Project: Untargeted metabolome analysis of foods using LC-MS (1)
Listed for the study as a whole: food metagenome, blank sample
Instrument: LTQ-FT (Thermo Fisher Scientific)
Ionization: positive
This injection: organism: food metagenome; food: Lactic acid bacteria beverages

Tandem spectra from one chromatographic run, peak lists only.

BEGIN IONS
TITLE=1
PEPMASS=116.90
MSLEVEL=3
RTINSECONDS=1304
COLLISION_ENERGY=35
68.935 16
70.882 6
98.905 100
END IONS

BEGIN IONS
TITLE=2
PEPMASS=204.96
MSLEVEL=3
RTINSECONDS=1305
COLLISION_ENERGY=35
106.957 97
134.930 28
149.047 70
176.982 100
END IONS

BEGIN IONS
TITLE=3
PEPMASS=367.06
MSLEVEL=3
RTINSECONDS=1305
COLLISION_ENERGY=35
210.971 5
251.301 4
283.020 6
300.919 7
307.016 6
319.034 12
330.224 10
331.075 5
349.210 100
END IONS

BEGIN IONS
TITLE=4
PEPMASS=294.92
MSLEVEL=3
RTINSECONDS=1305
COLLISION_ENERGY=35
106.535 7
177.991 6
248.913 9
264.865 50
276.570 21
277.181 100
END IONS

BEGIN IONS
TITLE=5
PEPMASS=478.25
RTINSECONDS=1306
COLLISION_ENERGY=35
270.247 5
288.068 5
359.133 45
460.258 100
END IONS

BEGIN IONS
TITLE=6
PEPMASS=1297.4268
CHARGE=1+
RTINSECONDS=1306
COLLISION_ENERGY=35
486.497 47
1076.418 100
END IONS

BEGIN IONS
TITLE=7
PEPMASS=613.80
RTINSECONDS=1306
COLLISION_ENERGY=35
250.999 58
283.265 90
343.803 57
401.403 100
END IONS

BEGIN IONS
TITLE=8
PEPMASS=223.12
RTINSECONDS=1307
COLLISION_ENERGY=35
124.954 4
157.032 7
159.066 9
162.950 22
167.031 5
168.943 8
177.030 69
186.940 29
192.934 4
195.034 7
204.868 100
207.160 8
END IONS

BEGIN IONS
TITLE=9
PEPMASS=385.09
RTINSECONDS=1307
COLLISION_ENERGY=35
258.988 7
277.120 26
289.099 4
294.899 70
307.028 17
317.045 4
324.963 42
330.954 11
336.961 15
349.063 63
367.113 100
369.242 7
376.385 11
END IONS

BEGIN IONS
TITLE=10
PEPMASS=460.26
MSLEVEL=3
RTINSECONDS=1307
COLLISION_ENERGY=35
173.078 51
229.390 9
270.037 37
272.257 100
288.006 14
299.984 6
313.063 6
314.900 5
323.159 15
327.872 11
331.261 8
341.213 32
355.389 8
359.324 34
373.195 6
381.336 12
397.358 6
398.379 15
399.305 8
407.072 15
424.323 17
442.369 53
END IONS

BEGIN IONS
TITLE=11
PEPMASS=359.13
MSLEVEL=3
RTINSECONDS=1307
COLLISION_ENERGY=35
241.902 7
270.210 18
288.005 47
297.157 7
313.277 8
314.584 12
315.457 16
323.249 11
331.176 19
341.215 100
END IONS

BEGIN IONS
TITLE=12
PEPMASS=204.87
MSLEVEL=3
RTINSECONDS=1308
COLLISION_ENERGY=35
116.786 24
129.178 45
136.913 25
147.018 24
149.200 24
150.844 16
151.704 10
161.178 17
163.255 30
169.147 18
177.181 100
186.495 26
187.186 28
END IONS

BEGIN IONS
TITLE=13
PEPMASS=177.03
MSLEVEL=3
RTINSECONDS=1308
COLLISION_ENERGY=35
131.039 16
140.531 7
149.109 100
158.884 69
END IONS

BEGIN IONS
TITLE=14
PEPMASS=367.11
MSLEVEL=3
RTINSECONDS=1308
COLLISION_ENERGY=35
247.130 5
301.176 9
306.992 8
313.097 6
330.933 13
337.112 15
349.100 100
END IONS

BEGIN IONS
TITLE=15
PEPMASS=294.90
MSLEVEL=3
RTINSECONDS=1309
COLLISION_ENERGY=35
265.173 6
277.282 100
END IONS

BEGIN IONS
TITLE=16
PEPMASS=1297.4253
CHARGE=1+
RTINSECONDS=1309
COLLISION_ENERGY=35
501.212 36
567.674 63
699.354 23
731.613 27
775.257 100
789.896 81
1004.808 70
END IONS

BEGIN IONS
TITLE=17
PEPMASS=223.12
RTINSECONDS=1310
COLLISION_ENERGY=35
156.995 5
158.936 7
163.029 13
169.033 5
177.029 45
187.092 13
193.084 5
195.124 9
204.932 100
207.024 7
END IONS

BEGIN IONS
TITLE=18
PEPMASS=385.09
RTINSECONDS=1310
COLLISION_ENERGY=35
258.935 9
276.124 10
276.814 25
294.912 51
306.985 5
324.815 18
330.881 5
336.819 8
349.045 61
366.997 100
END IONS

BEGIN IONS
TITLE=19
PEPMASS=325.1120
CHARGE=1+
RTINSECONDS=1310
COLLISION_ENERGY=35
126.899 8
162.815 41
215.052 5
216.941 9
242.235 10
248.016 7
251.039 8
253.850 8
260.187 11
268.258 12
269.234 66
273.037 7
289.356 58
290.033 100
291.038 18
299.023 10
307.850 28
END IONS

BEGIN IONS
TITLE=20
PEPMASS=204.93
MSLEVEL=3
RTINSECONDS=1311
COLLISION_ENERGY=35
133.076 25
148.049 10
149.104 24
158.950 56
162.866 32
165.046 23
168.978 15
175.095 14
177.136 100
187.058 59
END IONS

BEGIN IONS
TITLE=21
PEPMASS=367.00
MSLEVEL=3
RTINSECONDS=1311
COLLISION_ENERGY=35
276.962 12
283.096 4
300.885 14
306.841 5
318.940 12
321.095 5
323.039 5
330.943 13
337.067 34
349.090 100
END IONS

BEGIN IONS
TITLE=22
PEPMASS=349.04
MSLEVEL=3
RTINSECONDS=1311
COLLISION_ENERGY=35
158.907 7
253.266 13
270.910 22
283.135 46
301.065 71
313.330 27
318.891 100
331.193 69
END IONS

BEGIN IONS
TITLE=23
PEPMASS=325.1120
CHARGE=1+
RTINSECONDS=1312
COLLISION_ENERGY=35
126.973 6
135.060 4
144.920 12
162.841 16
217.007 6
229.031 6
240.935 11
246.982 6
252.998 12
268.147 53
269.236 43
271.063 28
289.059 100
306.996 41
END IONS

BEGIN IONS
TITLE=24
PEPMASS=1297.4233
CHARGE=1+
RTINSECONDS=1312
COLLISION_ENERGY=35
937.219 100
END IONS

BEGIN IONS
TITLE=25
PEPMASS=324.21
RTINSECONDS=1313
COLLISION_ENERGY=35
268.159 100
END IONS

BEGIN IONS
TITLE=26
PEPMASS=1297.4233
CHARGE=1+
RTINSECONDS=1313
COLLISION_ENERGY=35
503.062 65
621.650 100
1285.427 69
END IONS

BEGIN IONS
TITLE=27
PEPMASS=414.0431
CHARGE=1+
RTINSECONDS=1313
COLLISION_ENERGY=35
288.087 5
293.911 11
308.317 5
324.061 100
354.146 10
356.088 7
377.797 8
395.939 61
398.347 4
401.732 8
END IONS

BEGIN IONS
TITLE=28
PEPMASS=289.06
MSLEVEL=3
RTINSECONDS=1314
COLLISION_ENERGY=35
126.646 29
201.308 15
222.891 61
253.213 97
271.035 100
END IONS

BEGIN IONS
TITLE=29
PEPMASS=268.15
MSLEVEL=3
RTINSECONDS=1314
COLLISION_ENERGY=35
212.104 100
END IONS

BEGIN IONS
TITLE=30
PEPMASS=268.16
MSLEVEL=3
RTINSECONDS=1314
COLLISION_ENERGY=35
212.133 100
252.068 4
END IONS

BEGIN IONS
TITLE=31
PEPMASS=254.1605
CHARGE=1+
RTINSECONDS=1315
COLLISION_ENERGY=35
194.114 64
195.069 100
212.135 4
220.149 5
237.112 51
END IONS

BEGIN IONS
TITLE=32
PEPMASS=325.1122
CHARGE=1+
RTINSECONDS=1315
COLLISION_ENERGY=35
126.948 9
134.890 4
144.981 13
162.943 16
228.997 7
240.886 8
253.082 15
268.193 30
269.237 39
271.014 21
276.986 4
288.895 100
306.924 37
END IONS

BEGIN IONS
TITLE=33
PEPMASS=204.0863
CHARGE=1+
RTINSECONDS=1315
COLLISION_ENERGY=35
83.901 6
113.985 65
125.946 43
126.945 6
138.025 24
143.939 56
145.040 13
150.030 6
155.961 24
162.018 8
167.980 100
185.976 54
187.079 9
END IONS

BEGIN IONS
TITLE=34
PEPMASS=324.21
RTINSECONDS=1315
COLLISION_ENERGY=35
268.163 100
END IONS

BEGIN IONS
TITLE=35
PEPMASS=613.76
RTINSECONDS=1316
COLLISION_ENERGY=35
187.044 91
262.771 63
397.260 24
523.619 83
567.524 33
583.873 42
595.119 100
END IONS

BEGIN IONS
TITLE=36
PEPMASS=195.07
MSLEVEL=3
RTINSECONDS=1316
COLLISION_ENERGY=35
97.910 9
124.932 12
167.119 100
END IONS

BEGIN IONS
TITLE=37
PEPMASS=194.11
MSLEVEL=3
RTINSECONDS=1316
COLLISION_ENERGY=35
69.993 4
96.876 8
166.044 100
176.196 6
END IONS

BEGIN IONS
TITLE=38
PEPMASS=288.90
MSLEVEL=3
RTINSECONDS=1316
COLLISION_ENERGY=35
84.889 48
151.564 100
217.152 61
241.091 85
243.322 57
253.286 44
271.262 93
END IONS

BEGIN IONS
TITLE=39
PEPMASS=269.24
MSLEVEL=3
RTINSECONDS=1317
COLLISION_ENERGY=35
212.100 19
213.145 100
253.128 7
END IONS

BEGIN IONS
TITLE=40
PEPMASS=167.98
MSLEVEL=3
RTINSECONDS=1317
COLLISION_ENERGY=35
109.864 100
121.943 9
123.818 4
125.964 62
126.957 8
137.966 20
140.107 13
150.052 34
END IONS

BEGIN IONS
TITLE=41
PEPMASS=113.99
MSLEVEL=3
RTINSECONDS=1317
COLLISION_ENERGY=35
96.017 100
END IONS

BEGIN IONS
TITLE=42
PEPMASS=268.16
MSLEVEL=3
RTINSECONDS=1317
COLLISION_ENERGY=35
212.032 100
252.187 7
END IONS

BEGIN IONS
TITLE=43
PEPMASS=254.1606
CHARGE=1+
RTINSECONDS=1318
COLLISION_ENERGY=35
194.072 64
195.033 100
237.096 50
END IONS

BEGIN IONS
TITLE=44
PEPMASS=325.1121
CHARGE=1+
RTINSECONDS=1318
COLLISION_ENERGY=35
144.968 6
163.061 12
216.976 5
240.955 5
253.100 7
258.930 16
268.178 76
269.162 37
271.027 25
288.865 100
307.049 32
END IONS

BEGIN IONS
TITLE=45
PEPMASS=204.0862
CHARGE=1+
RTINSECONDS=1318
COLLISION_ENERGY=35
95.961 15
113.980 65
125.953 48
126.995 7
137.912 25
143.914 53
145.050 13
149.939 10
156.067 19
162.155 5
167.898 100
185.947 59
187.062 6
END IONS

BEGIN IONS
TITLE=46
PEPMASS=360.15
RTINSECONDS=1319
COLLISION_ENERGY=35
145.160 5
162.928 9
179.960 5
277.035 10
307.184 8
324.300 23
325.062 100
342.345 38
343.031 66
355.222 5
END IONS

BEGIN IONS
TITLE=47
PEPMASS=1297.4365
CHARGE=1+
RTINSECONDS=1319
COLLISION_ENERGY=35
1119.355 100
END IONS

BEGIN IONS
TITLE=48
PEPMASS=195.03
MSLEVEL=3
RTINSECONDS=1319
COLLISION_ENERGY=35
97.982 10
125.071 11
167.040 100
END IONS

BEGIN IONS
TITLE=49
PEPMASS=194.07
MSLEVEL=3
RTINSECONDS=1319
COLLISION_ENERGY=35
96.946 8
166.097 100
END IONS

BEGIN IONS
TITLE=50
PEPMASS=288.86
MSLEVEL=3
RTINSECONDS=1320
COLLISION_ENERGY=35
89.111 6
100.997 15
116.905 7
126.831 10
144.868 6
164.713 13
169.116 6
181.165 12
183.056 6
192.968 5
203.264 7
210.976 40
245.356 11
253.001 23
261.234 19
271.085 100
END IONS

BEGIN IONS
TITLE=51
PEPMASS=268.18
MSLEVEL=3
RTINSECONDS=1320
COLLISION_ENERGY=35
212.150 100
252.160 4
END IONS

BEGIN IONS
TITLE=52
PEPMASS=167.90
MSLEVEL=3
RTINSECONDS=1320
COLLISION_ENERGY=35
97.922 12
108.082 15
109.845 60
111.853 5
122.059 7
126.013 100
126.941 18
138.025 30
149.977 50
END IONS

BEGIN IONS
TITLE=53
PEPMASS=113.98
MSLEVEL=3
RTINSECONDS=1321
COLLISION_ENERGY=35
95.945 100
END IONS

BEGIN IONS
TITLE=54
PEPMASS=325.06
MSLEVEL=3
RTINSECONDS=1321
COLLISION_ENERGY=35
96.961 44
144.918 19
162.700 23
163.669 21
271.174 98
288.479 100
307.061 32
END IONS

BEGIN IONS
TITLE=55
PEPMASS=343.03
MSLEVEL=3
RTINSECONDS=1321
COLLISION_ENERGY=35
299.440 100
324.991 41
END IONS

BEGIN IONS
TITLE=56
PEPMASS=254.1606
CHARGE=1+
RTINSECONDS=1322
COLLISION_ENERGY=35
194.081 63
195.074 100
212.223 5
220.103 5
237.123 53
END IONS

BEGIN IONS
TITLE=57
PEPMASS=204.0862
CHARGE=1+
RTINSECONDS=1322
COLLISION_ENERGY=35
83.987 7
95.903 16
113.957 70
125.926 39
127.029 8
137.962 29
143.948 53
145.013 14
150.006 7
155.940 26
162.073 10
163.033 5
167.992 100
186.004 67
187.130 6
END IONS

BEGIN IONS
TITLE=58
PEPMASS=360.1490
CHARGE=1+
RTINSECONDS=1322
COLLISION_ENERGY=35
179.964 6
288.787 6
306.730 9
324.788 100
342.241 26
342.942 55
END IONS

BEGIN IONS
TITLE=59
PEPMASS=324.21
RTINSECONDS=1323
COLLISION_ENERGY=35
268.178 100
END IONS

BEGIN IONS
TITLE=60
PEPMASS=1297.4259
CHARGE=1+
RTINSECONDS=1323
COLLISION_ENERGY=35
742.934 66
863.194 100
END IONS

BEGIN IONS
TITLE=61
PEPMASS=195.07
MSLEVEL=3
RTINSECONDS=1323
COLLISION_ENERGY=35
97.997 8
124.996 14
167.058 100
END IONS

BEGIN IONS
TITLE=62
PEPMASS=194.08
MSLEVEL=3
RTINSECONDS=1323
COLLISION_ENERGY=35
97.005 5
166.176 100
END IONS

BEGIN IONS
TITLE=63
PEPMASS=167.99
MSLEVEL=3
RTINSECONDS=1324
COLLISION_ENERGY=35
80.812 10
107.878 26
110.003 100
122.088 9
125.939 81
127.107 7
137.979 48
140.109 17
149.944 47
END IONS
